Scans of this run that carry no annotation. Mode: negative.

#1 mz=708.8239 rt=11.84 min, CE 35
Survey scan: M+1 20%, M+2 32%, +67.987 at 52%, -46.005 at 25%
strong (>30%): 112.9480 164.9272 174.9563 193.1947 300.9018 353.6920 362.0183 368.8620 368.8885 401.4868 408.3291 411.3660 612.6995

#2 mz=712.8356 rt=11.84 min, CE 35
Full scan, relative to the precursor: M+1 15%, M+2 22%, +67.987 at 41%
strong (>30%): 174.9561 304.9145
medium (5-30%): 110.8502 119.0473 156.1392 203.1022 372.9003 374.3727 416.0609 429.1850 440.8890 681.6440

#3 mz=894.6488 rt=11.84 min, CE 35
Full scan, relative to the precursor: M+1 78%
strong (>30%): 102.8878 107.1283 107.1328 109.0429 122.0817 169.1747 194.8173 365.1857

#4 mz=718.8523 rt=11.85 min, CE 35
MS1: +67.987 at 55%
strong (>30%): 174.9563 242.9427
medium (5-30%): 125.0773 212.1546 224.1477 310.9305 415.7705 474.5443 526.9907 672.3606

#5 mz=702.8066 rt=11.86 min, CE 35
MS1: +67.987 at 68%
strong (>30%): 153.9655 164.9279 173.9941 174.9558 229.0142 294.8840 304.9141 398.8499 430.8619 452.0937 453.1192 591.8579

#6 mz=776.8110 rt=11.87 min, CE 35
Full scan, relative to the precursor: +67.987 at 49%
strong (>30%): 104.8897 110.9556 114.8477 143.8878 174.9548 208.0669 239.2082 256.1104 276.3120 399.7481 485.8306 494.5408 520.2610 524.7595 686.9870

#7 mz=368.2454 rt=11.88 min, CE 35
strong (>30%): 224.0760 296.0970 324.0922
medium (5-30%): 184.8846 218.1297 254.0222

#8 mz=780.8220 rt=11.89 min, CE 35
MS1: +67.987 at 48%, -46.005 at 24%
strong (>30%): 126.8987 162.0627 174.9552 186.9209 236.2351 304.9123 311.7284 319.0657 331.8463 440.8883 593.7861 645.9055
medium (5-30%): 95.1110 115.1047 121.0616 129.8807

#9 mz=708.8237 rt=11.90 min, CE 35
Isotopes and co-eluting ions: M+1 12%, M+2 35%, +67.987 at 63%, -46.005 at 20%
strong (>30%): 125.0187 164.9272 174.9560 198.1826 203.9596 232.9140 242.9436 324.8891 334.7757 368.8892 605.0406 705.3668 707.0013

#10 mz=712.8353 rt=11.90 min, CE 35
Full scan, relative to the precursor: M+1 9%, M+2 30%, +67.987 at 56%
strong (>30%): 174.9563 304.9146
medium (5-30%): 128.8371 145.0849 146.9610 182.1141 372.4458 372.9005 428.4734 440.8886 524.6019 602.2210 640.3689 676.6372

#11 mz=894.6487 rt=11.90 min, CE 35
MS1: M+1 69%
strong (>30%): 104.0297 108.0098 129.9798 164.1731 302.0625 345.6715 388.9779 394.3532 422.6511 446.9700 498.6772 563.5792 778.8368 840.7099 848.6121

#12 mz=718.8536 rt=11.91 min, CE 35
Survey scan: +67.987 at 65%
strong (>30%): 174.9564 242.9438 310.9318 378.9178
medium (5-30%): 85.8999 118.0056 156.9372 157.1755 210.8282 305.0837 431.4923 485.6873 579.9500 631.8958 672.3589

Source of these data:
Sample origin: Homo sapiens
Mass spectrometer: Obitrap ID-X Tribrid
Study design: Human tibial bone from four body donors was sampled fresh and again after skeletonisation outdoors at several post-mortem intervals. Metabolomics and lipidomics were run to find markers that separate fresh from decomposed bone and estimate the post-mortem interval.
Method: HILIC, negative ESI, metabolomics
Time: 790 days post-mortem
Material: tibial bone
Decomposition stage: Skeletonised
Clinical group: deceased body donor
Study: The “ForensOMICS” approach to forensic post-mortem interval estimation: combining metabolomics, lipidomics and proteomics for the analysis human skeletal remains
